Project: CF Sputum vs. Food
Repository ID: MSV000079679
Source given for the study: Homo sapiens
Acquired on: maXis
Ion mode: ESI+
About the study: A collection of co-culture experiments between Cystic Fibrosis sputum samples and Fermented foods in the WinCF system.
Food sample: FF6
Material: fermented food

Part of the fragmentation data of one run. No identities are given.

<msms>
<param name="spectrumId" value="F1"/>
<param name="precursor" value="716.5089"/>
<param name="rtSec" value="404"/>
<mz>111.116 137.131 184.072 185.074 221.225 246.002 265.249 265.304 284.294 285.292 287.026 302.305 303.307 313.276 326.292 371.159 415.116 417.115 437.191 441.269 458.070 577.516 578.513 605.907 606.406 617.269 619.328 710.047</mz>
<rel>10 11 51 12 10 11 17 10 31 20 10 100 17 10 10 18 11 13 10 11 10 52 37 10 13 15 11 14</rel>
</msms>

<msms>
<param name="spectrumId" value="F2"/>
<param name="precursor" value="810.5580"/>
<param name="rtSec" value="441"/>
<mz>86.094 100.039 117.093 133.084 147.082 159.095 165.093 175.093 177.109 184.072 185.075 235.127 239.234 291.223 294.247 307.103 341.302 405.260 514.375 547.344 548.301 551.504 552.501 592.264 627.523 629.581 793.535 810.554</mz>
<rel>5 5 6 5 10 5 5 10 8 100 12 8 6 8 5 6 7 5 5 6 7 6 9 5 8 6 7 16</rel>
</msms>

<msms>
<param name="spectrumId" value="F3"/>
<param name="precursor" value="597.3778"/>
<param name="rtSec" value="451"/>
<mz>97.101 139.026 149.066 149.129 151.077 184.077 205.086 237.142 263.020 277.025 293.217 295.207 297.246 301.140 302.144 317.117 317.209 318.211 319.224 320.229 321.204 321.238 323.215 415.252 459.224 478.358 595.381 595.491</mz>
<rel>5 4 5 4 5 8 7 4 5 5 8 8 5 30 8 11 12 8 100 25 13 24 4 10 7 5 91 5</rel>
</msms>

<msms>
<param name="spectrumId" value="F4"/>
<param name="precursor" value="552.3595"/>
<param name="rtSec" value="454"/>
<mz>92.947 133.086 149.024 154.940 167.117 184.073 186.086 189.123 205.037 214.119 223.166 279.326 288.358 289.301 293.251 297.239 301.146 321.228 325.237 337.197 342.224 345.239 355.047 367.275 425.207 425.311 477.229 552.362</mz>
<rel>23 25 25 28 23 55 23 25 27 26 27 28 24 23 27 26 26 23 25 27 24 25 26 26 27 23 23 100</rel>
</msms>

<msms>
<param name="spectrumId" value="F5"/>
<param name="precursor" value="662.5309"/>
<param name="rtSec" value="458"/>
<mz>138.113 141.162 152.090 184.069 189.079 201.145 221.142 241.941 280.054 317.201 319.225 320.227 321.238 322.251 323.215 347.189 349.267 363.152 363.256 365.261 366.216 366.297 367.296 379.256 385.229 388.255 488.405 566.334</mz>
<rel>8 7 8 7 7 7 7 8 7 13 88 35 21 8 7 8 11 9 13 13 7 100 30 7 10 8 10 8</rel>
</msms>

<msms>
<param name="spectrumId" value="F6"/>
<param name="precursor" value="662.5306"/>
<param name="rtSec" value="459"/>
<mz>109.989 149.885 184.070 203.183 228.987 230.144 294.319 319.150 319.223 320.221 321.202 321.238 322.740 323.240 357.233 358.207 363.246 365.145 365.231 366.296 366.366 367.295 384.293 393.259 396.995 436.704 517.314 660.434</mz>
<rel>7 8 25 8 7 7 7 7 77 13 15 31 9 8 9 8 17 11 7 100 7 23 10 8 9 9 7 8</rel>
</msms>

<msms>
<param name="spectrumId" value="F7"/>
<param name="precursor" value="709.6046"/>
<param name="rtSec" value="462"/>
<mz>140.066 184.074 186.071 238.251 257.090 263.139 308.300 321.214 322.240 340.288 345.327 363.208 363.249 364.224 364.256 364.917 366.299 367.300 369.264 402.137 411.156 412.297 469.350 538.508 598.327 695.486 707.258 707.493</mz>
<rel>13 38 11 11 14 12 11 12 12 15 13 11 27 11 14 11 100 40 12 12 12 11 12 15 14 12 11 11</rel>
</msms>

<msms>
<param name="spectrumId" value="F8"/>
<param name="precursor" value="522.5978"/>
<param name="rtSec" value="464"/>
<mz>107.047 108.043 123.076 140.073 147.116 158.091 164.916 175.028 184.071 185.085 185.161 187.008 213.015 221.183 251.191 293.130 295.182 299.147 317.165 321.224 333.234 339.193 350.168 354.324 360.346 371.308 504.353 522.598</mz>
<rel>11 10 10 10 13 11 10 10 38 12 10 10 11 10 11 13 11 17 13 14 12 10 12 11 18 10 10 100</rel>
</msms>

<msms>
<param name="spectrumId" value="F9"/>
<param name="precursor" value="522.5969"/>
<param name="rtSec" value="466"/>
<mz>98.990 107.088 118.087 136.063 143.098 147.056 149.025 164.934 182.968 184.073 189.161 209.188 211.966 217.196 269.830 293.177 294.172 315.189 321.241 328.144 351.054 352.362 355.197 363.157 368.334 382.348 397.182 522.599</mz>
<rel>15 15 14 16 14 15 17 14 12 50 13 12 14 14 16 28 13 15 25 14 13 13 13 13 14 14 14 100</rel>
</msms>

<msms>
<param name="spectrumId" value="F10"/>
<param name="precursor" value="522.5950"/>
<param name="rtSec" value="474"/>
<mz>95.082 100.121 104.108 118.102 124.086 129.125 132.111 140.068 163.152 178.078 184.074 185.066 188.118 201.159 224.132 226.250 239.126 251.098 260.136 261.221 273.260 307.320 330.760 343.212 393.278 449.336 464.406 522.596</mz>
<rel>7 6 6 5 6 6 6 6 6 7 9 6 6 6 6 5 5 6 6 6 5 6 6 5 6 5 6 100</rel>
</msms>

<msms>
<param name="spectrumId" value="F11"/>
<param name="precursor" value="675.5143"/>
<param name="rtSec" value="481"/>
<mz>184.072 191.913 212.136 265.245 307.183 321.165 321.202 321.240 321.290 322.244 323.223 349.232 350.234 351.177 361.224 363.300 376.253 376.307 377.264 377.307 378.269 379.240 379.276 389.270 390.313 392.310 494.459 673.470</mz>
<rel>14 3 3 3 3 3 3 100 3 15 4 4 3 4 3 4 9 4 33 6 8 5 3 3 3 4 3 4</rel>
</msms>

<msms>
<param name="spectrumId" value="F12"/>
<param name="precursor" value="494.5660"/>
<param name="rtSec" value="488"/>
<mz>87.101 122.071 131.035 140.071 142.168 184.070 188.940 194.120 199.166 241.274 256.265 267.200 271.187 280.304 287.326 292.297 298.299 319.240 339.340 342.287 375.334 378.317 413.319 420.207 434.341 437.395 452.248 494.566</mz>
<rel>15 18 17 18 19 23 16 17 14 16 16 15 16 15 16 18 15 22 15 21 15 16 15 16 17 15 16 100</rel>
</msms>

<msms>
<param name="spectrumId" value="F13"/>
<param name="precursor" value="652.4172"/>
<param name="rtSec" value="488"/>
<mz>89.056 96.042 118.072 125.112 147.080 171.100 177.125 184.076 188.097 191.130 239.105 249.947 259.169 264.270 270.160 284.265 291.194 341.320 347.255 348.197 363.207 369.343 378.267 381.343 457.374 511.400 511.520 512.404</mz>
<rel>17 18 17 21 17 26 17 24 16 15 15 17 100 16 18 15 15 17 22 20 18 16 24 19 16 89 15 28</rel>
</msms>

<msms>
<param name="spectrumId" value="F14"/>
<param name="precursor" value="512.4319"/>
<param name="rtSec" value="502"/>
<mz>88.079 121.032 127.072 127.097 149.139 158.156 169.085 174.996 182.079 185.042 197.123 213.111 224.123 254.308 256.259 268.871 269.181 270.278 271.286 387.222 405.248 406.337 451.330 452.342 509.552 510.383 510.558 512.433</mz>
<rel>9 10 23 9 9 10 12 8 8 9 10 21 9 10 20 8 12 100 18 11 9 9 17 21 16 22 30 41</rel>
</msms>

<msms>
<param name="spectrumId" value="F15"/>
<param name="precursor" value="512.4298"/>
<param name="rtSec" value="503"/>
<mz>86.098 88.075 111.047 112.028 130.053 169.087 178.113 184.067 192.109 199.052 211.931 213.112 236.169 256.264 257.102 269.172 270.280 271.280 286.312 327.266 349.228 451.333 452.336 453.329 509.553 510.385 510.564 512.433</mz>
<rel>17 16 16 27 17 13 15 17 15 22 13 74 15 34 14 31 100 31 14 13 14 32 17 21 17 31 45 63</rel>
</msms>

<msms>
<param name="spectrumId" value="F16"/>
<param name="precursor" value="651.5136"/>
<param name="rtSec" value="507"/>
<mz>83.083 109.099 129.055 137.131 184.071 245.082 264.264 295.141 305.259 319.224 320.260 321.238 321.293 322.240 323.216 323.245 324.249 340.996 349.273 351.243 352.248 353.267 354.266 357.244 383.351 431.275 509.414 570.322</mz>
<rel>5 5 5 6 11 5 7 5 5 9 8 100 9 15 6 10 6 5 6 6 6 24 15 5 6 5 8 5</rel>
</msms>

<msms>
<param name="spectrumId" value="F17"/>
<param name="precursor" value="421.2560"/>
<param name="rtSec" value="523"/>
<mz>105.072 121.063 124.086 127.062 134.104 135.047 143.079 143.975 149.017 153.057 154.059 164.111 171.069 171.136 172.141 181.089 197.095 207.061 227.181 233.197 236.029 252.125 294.312 303.267 373.345 403.346 403.417 421.255</mz>
<rel>18 17 15 15 15 16 16 14 14 24 31 18 15 70 17 15 14 14 16 14 17 16 14 18 14 15 35 100</rel>
</msms>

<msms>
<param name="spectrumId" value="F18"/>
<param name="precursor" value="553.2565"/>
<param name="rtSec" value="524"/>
<mz>119.085 140.075 147.039 147.119 159.117 183.060 197.156 239.040 252.094 265.181 271.089 276.238 278.178 286.316 289.213 294.244 302.139 311.298 334.214 372.252 379.284 419.179 438.239 460.512 550.466 550.622 551.624 553.257</mz>
<rel>6 8 7 13 7 7 6 6 7 7 6 7 6 7 6 6 6 7 7 6 6 16 7 7 6 18 9 100</rel>
</msms>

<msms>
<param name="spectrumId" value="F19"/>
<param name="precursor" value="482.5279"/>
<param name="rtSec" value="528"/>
<mz>98.008 111.064 118.085 144.075 181.121 184.069 185.083 187.125 187.149 196.130 211.058 215.089 242.278 244.026 254.287 258.286 266.231 279.203 282.274 289.219 312.312 340.248 448.426 463.348 464.519 480.549 480.731 482.530</mz>
<rel>16 19 16 16 17 15 16 19 17 16 16 17 17 16 43 31 17 20 17 16 17 20 15 15 32 38 18 100</rel>
</msms>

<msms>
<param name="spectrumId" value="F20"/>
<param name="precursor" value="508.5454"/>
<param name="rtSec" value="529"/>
<mz>100.071 103.058 113.135 125.098 179.071 184.076 197.078 199.090 219.864 237.148 254.147 254.285 256.264 256.306 258.276 269.151 277.189 284.291 313.765 335.138 395.251 399.340 485.300 489.329 492.539 503.465 506.418 508.546</mz>
<rel>7 7 7 8 10 13 9 8 8 7 7 15 15 7 7 8 7 10 7 7 11 8 7 7 11 7 17 100</rel>
</msms>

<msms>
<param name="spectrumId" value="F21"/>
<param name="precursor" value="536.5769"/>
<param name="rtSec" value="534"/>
<mz>98.996 107.084 118.085 124.998 127.069 132.102 149.132 189.164 192.145 207.132 235.099 252.274 256.265 264.267 265.268 282.280 282.312 285.298 298.317 366.370 367.377 387.281 397.367 398.370 398.404 423.268 491.349 536.576</mz>
<rel>11 10 9 10 9 10 9 12 11 11 13 10 11 9 11 20 15 11 10 22 18 12 79 21 16 10 10 100</rel>
</msms>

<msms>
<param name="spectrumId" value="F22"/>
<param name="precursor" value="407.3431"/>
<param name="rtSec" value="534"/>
<mz>104.104 105.064 109.103 117.067 120.083 121.058 124.998 127.038 136.111 152.100 163.017 179.104 182.082 185.077 195.088 201.162 205.080 240.145 256.029 256.230 347.318 360.344 361.281 389.330 391.152 393.841 405.261 407.344</mz>
<rel>7 7 8 7 8 6 7 5 8 6 7 6 9 7 7 7 7 6 7 7 5 7 8 6 6 7 7 100</rel>
</msms>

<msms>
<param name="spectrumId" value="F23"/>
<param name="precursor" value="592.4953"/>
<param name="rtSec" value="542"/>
<mz>95.083 101.072 187.076 191.171 219.175 224.138 261.150 262.146 282.107 282.140 284.288 286.304 298.313 299.305 321.207 322.203 326.752 333.216 337.205 339.296 361.281 391.246 498.354 507.264 574.481 590.359 590.459 592.494</mz>
<rel>14 15 16 12 23 13 13 13 12 13 13 13 87 13 34 16 14 13 14 13 14 13 14 14 17 18 14 100</rel>
</msms>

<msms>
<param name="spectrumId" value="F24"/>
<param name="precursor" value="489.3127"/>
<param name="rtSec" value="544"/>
<mz>93.071 95.086 101.070 111.085 113.061 120.085 121.066 132.097 148.082 159.120 164.047 178.166 191.088 210.199 219.176 221.189 266.137 272.298 279.240 294.319 323.104 379.164 415.375 416.352 417.330 437.129 460.192 489.313</mz>
<rel>6 6 7 7 7 8 6 6 7 6 8 7 6 7 10 6 7 13 6 6 7 6 7 6 6 6 6 100</rel>
</msms>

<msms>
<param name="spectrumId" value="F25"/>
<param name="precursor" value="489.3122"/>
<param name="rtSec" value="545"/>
<mz>81.073 131.039 139.112 142.948 147.116 149.134 150.031 166.089 176.052 245.152 248.067 254.251 257.255 267.044 270.078 270.238 297.245 302.298 307.302 308.111 339.292 379.170 404.348 425.331 443.355 487.285 487.371 489.314</mz>
<rel>10 9 8 9 9 7 7 8 10 8 7 9 8 8 9 7 9 7 7 7 10 15 8 8 10 7 15 100</rel>
</msms>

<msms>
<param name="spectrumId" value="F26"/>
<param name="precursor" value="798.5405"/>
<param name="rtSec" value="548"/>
<mz>124.999 146.982 162.955 184.074 185.076 264.268 378.191 430.312 447.331 577.510 591.532 602.589 603.586 613.508 620.597 653.562 654.555 655.548 659.599 736.549 737.501 738.517 739.465 740.468 741.466 760.595 796.579 798.541</mz>
<rel>7 23 19 100 8 12 6 6 8 8 8 6 7 13 16 6 10 10 8 8 13 7 27 10 10 6 18 36</rel>
</msms>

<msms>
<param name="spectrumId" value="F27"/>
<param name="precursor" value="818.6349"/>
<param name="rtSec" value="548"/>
<mz>89.065 96.026 124.084 165.916 171.139 184.073 185.076 186.079 278.280 337.281 377.296 378.270 381.303 383.211 420.903 421.331 457.331 522.359 522.597 555.357 632.490 759.513 759.573 760.589 761.587 762.591 779.016 814.540</mz>
<rel>3 3 4 3 3 100 7 4 2 3 3 3 3 3 3 3 3 2 3 2 2 4 3 31 14 5 3 3</rel>
</msms>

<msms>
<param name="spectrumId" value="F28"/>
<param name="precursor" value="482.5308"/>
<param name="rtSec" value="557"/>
<mz>100.125 102.056 114.095 116.057 120.083 122.108 130.067 143.094 172.160 194.153 226.256 227.256 228.237 254.285 255.285 258.276 259.281 282.321 283.317 286.308 326.291 357.276 440.514 464.522 465.523 480.431 480.557 482.531</mz>
<rel>5 5 5 5 5 5 5 5 5 5 5 5 5 14 10 6 5 8 6 9 8 5 5 11 5 5 13 100</rel>
</msms>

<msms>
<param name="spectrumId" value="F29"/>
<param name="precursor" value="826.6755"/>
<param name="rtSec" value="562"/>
<mz>179.141 184.073 185.077 198.230 204.091 208.138 247.240 264.268 265.159 265.270 283.277 307.104 311.155 382.372 437.391 501.289 504.222 522.596 616.601 628.601 629.603 631.625 646.608 647.608 808.667 809.672 810.685 824.547</mz>
<rel>8 100 12 7 8 7 13 37 7 27 8 11 8 10 8 7 7 13 14 28 13 8 26 8 16 12 10 10</rel>
</msms>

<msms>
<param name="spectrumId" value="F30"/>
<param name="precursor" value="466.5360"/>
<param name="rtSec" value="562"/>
<mz>85.028 106.079 110.057 119.089 127.080 128.080 135.121 138.099 151.109 175.149 183.052 184.072 198.070 243.282 245.062 250.159 265.142 280.167 296.229 306.321 310.307 317.335 333.147 340.329 409.244 423.272 464.316 466.535</mz>
<rel>12 11 13 12 10 13 14 14 10 10 13 12 11 13 12 16 10 13 10 11 14 12 13 13 11 12 10 100</rel>
</msms>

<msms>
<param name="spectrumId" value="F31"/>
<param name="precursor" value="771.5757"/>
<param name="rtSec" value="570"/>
<mz>86.098 107.084 125.007 146.978 163.152 168.043 179.063 184.072 313.280 341.301 351.098 420.291 522.600 614.487 618.793 625.516 627.528 628.524 629.552 630.549 631.492 631.559 756.540 759.569 760.582 761.583 762.576 767.572</mz>
<rel>5 4 4 8 5 4 4 100 5 6 4 4 6 6 5 4 8 4 22 8 7 6 9 4 13 13 6 4</rel>
</msms>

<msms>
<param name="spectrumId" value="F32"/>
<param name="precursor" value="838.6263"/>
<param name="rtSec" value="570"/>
<mz>88.909 91.933 95.082 125.093 133.088 143.126 184.072 185.077 211.116 227.205 262.051 279.083 285.004 300.027 333.204 348.169 416.351 423.383 447.361 572.909 575.492 577.521 578.522 655.564 723.491 782.571 836.556 838.631</mz>
<rel>5 5 5 5 9 6 100 8 6 7 10 5 7 5 5 5 5 5 5 5 7 5 11 6 6 6 7 6</rel>
</msms>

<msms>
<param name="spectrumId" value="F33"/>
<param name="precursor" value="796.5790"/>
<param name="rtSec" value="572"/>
<mz>59.034 147.126 184.073 204.084 337.109 341.316 436.302 467.276 479.263 481.289 484.342 501.317 522.598 537.514 537.583 590.585 602.530 602.586 603.588 620.599 653.550 654.546 659.590 782.566 782.651 783.563 783.655 794.602</mz>
<rel>16 17 100 77 19 26 20 17 18 18 23 20 29 22 20 23 17 38 23 50 65 53 20 58 99 19 39 29</rel>
</msms>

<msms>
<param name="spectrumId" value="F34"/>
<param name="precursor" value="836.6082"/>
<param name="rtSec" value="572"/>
<mz>124.999 133.106 184.073 185.079 191.113 261.137 262.049 268.003 283.996 291.132 313.275 331.136 335.247 421.147 428.321 482.534 494.565 504.347 576.513 577.530 578.509 649.517 651.524 653.566 778.477 832.569 833.593 834.598</mz>
<rel>8 5 100 15 5 5 12 8 10 5 8 6 5 5 5 8 5 5 6 26 5 9 6 5 6 6 13 5</rel>
</msms>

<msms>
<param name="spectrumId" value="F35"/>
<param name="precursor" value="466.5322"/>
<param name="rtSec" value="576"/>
<mz>96.091 101.070 107.086 111.116 121.062 135.079 140.134 151.072 151.116 165.113 165.138 179.069 186.187 191.176 194.131 202.130 217.193 225.074 240.271 244.281 248.127 254.286 306.317 337.328 354.336 423.365 424.880 466.532</mz>
<rel>15 14 15 12 11 11 11 12 11 11 13 12 12 12 12 13 11 11 11 13 13 11 11 10 12 11 11 100</rel>
</msms>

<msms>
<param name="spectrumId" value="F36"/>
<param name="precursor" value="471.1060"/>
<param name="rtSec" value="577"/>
<mz>85.029 85.050 105.068 116.053 118.080 123.118 130.987 137.134 147.116 158.021 159.115 162.092 165.121 169.086 172.117 181.032 184.071 211.177 229.204 230.205 233.151 258.018 326.303 345.349 433.309 468.531 469.290 471.109</mz>
<rel>13 14 14 40 14 12 12 30 13 19 14 12 12 14 100 13 13 18 12 12 12 12 21 16 14 13 13 14</rel>
</msms>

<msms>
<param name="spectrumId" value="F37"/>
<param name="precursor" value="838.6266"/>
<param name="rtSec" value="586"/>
<mz>54.041 86.095 102.054 141.094 146.988 165.118 184.073 185.076 186.074 227.204 253.077 262.052 277.151 279.094 280.100 329.186 337.164 442.310 445.263 446.256 469.302 577.517 579.521 775.506 775.651 777.481 836.611 838.622</mz>
<rel>4 8 4 4 5 4 100 6 4 4 4 21 4 5 5 4 5 4 4 4 4 5 5 4 5 4 8 5</rel>
</msms>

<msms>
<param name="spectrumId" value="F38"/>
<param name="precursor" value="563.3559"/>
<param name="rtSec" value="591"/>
<mz>84.916 123.121 133.113 153.091 178.089 179.071 181.123 190.119 197.081 200.145 239.095 239.120 265.093 304.267 306.285 324.356 331.201 366.422 391.206 425.402 426.389 448.263 451.232 500.362 503.331 560.390 561.395 563.355</mz>
<rel>16 15 15 14 21 36 18 22 35 28 18 17 17 14 14 15 28 22 18 30 14 16 22 15 20 60 32 100</rel>
</msms>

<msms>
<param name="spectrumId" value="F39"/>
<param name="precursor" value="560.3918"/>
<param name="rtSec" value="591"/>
<mz>132.099 133.065 135.083 151.072 152.083 161.059 179.068 197.082 199.094 221.127 222.184 239.089 254.134 296.211 329.207 386.243 388.239 434.398 446.249 447.715 448.268 449.281 500.370 501.374 503.550 516.442 558.374 560.389</mz>
<rel>14 18 16 23 16 13 42 44 13 13 14 20 29 14 14 14 26 14 23 15 36 15 20 24 14 13 64 100</rel>
</msms>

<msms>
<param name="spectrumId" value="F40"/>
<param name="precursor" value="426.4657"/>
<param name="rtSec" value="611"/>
<mz>86.092 95.051 97.066 100.109 105.072 109.102 119.083 129.130 153.065 168.102 172.121 190.141 195.132 215.176 216.844 226.253 244.261 267.136 280.270 287.275 312.344 324.329 325.331 338.377 393.352 408.323 424.423 426.465</mz>
<rel>15 19 12 12 16 16 15 12 14 17 14 14 13 12 12 13 50 14 16 12 16 31 15 15 12 13 34 100</rel>
</msms>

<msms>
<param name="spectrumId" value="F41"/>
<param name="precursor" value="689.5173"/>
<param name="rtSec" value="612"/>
<mz>85.103 109.099 110.084 132.104 134.150 151.075 163.081 182.080 184.075 186.068 230.262 239.237 258.130 269.181 279.110 284.144 307.219 393.392 421.254 462.446 498.349 502.382 502.502 551.470 633.442 669.497 679.471 689.517</mz>
<rel>18 18 16 16 18 20 17 16 25 17 15 15 15 15 17 17 16 25 14 15 25 17 15 36 15 16 16 100</rel>
</msms>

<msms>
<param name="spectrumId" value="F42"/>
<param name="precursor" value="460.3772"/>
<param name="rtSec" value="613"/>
<mz>97.105 125.074 133.083 136.040 146.064 149.044 153.129 185.177 209.042 231.141 246.230 282.301 284.288 337.310 347.174 354.201 377.223 379.137 389.275 398.308 399.316 418.328 419.327 441.265 444.428 452.738 458.482 460.378</mz>
<rel>14 10 10 12 9 11 10 12 12 11 12 10 11 9 19 10 10 11 12 13 11 42 27 10 13 15 10 100</rel>
</msms>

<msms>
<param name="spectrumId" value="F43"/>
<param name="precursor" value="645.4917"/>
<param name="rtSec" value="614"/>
<mz>93.071 118.089 132.104 133.063 136.086 161.130 174.124 183.127 207.207 223.089 234.864 235.133 251.126 259.115 263.128 264.269 282.344 283.284 290.123 293.178 321.196 329.208 405.437 410.387 433.324 504.394 522.597 645.493</mz>
<rel>20 17 36 17 20 20 17 19 16 15 17 17 16 16 18 27 16 17 16 16 16 17 17 19 21 37 16 100</rel>
</msms>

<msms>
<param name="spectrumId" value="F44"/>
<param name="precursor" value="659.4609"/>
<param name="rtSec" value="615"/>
<mz>66.047 99.078 116.070 118.087 124.083 133.095 157.121 177.114 221.083 223.143 224.084 239.087 255.181 267.101 269.147 281.127 312.218 333.147 334.130 335.255 341.173 354.228 463.281 507.426 577.462 599.433 657.502 659.459</mz>
<rel>13 16 16 13 22 13 14 18 16 21 13 23 14 14 15 14 15 20 13 14 14 17 15 16 15 35 19 100</rel>
</msms>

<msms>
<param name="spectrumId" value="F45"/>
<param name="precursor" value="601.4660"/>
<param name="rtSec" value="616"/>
<mz>105.068 118.084 123.044 124.091 132.099 133.086 135.065 161.132 163.096 163.147 166.099 174.145 189.104 202.128 233.115 294.313 309.806 311.291 321.150 366.240 389.357 390.358 468.571 517.437 542.327 587.485 599.576 601.461</mz>
<rel>11 11 12 14 13 11 11 10 14 12 14 11 11 12 12 11 13 12 11 14 15 10 11 13 12 10 12 100</rel>
</msms>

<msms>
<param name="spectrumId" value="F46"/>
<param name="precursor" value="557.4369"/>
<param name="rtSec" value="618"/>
<mz>79.051 97.105 107.084 113.094 121.113 133.079 137.062 147.080 166.090 174.153 184.067 201.125 207.209 225.115 236.142 240.068 258.062 270.276 271.291 313.337 436.389 466.533 513.424 530.893 553.653 554.544 555.509 557.437</mz>
<rel>10 9 10 10 10 9 9 11 10 10 15 9 10 12 12 11 9 13 14 13 12 11 10 11 9 15 10 100</rel>
</msms>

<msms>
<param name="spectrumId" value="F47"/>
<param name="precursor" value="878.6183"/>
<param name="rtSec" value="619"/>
<mz>95.080 136.128 184.073 185.079 252.264 257.960 264.266 269.003 272.253 282.347 305.979 506.491 507.485 518.496 518.563 519.494 520.495 536.502 536.561 537.502 538.518 577.512 603.533 698.556 699.563 749.512 860.627 875.700</mz>
<rel>10 9 34 12 10 9 25 9 12 10 17 12 12 63 11 22 12 100 10 30 9 13 10 36 12 9 18 12</rel>
</msms>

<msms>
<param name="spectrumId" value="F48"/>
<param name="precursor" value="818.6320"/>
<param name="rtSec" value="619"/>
<mz>80.049 132.105 137.138 151.111 184.073 185.075 186.149 311.287 326.127 353.243 398.208 467.306 481.506 518.214 528.395 539.409 554.822 675.590 681.576 760.581 761.589 762.583 814.503 815.520 815.626 815.663 816.567 816.648</mz>
<rel>4 4 4 4 100 15 4 4 5 5 5 4 4 4 5 4 4 5 4 23 8 6 4 5 7 5 11 6</rel>
</msms>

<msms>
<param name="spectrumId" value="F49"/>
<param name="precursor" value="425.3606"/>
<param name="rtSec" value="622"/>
<mz>78.947 95.084 101.068 102.076 106.087 110.105 112.091 121.152 140.073 145.101 149.124 155.064 161.127 168.102 181.019 213.097 214.179 226.249 244.265 245.270 324.329 325.328 335.189 338.294 362.321 377.382 423.142 425.362</mz>
<rel>11 11 10 12 12 11 13 16 10 14 12 13 11 12 13 12 13 19 16 17 21 12 12 29 11 12 16 100</rel>
</msms>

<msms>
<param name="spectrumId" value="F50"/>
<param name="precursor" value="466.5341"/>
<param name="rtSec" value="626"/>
<mz>86.096 109.099 137.093 139.105 181.107 214.180 242.282 248.945 250.163 254.247 254.283 255.247 272.002 282.274 284.291 289.250 289.764 294.316 308.334 318.150 322.194 354.354 387.433 388.710 423.345 425.380 463.305 466.534</mz>
<rel>4 4 4 5 4 4 9 4 5 27 4 13 4 4 5 5 4 4 4 4 4 4 4 4 4 4 4 100</rel>
</msms>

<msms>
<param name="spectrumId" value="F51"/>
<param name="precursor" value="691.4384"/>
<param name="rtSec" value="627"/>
<mz>86.098 104.108 116.986 119.085 124.097 148.048 153.051 233.081 251.090 251.154 252.096 269.104 272.068 279.236 323.258 325.173 397.348 414.375 520.305 523.236 576.351 579.312 581.328 631.418 677.483 688.480 688.584 691.436</mz>
<rel>9 8 8 8 8 8 9 11 45 8 13 15 7 8 8 9 8 8 12 10 10 15 9 24 11 19 10 100</rel>
</msms>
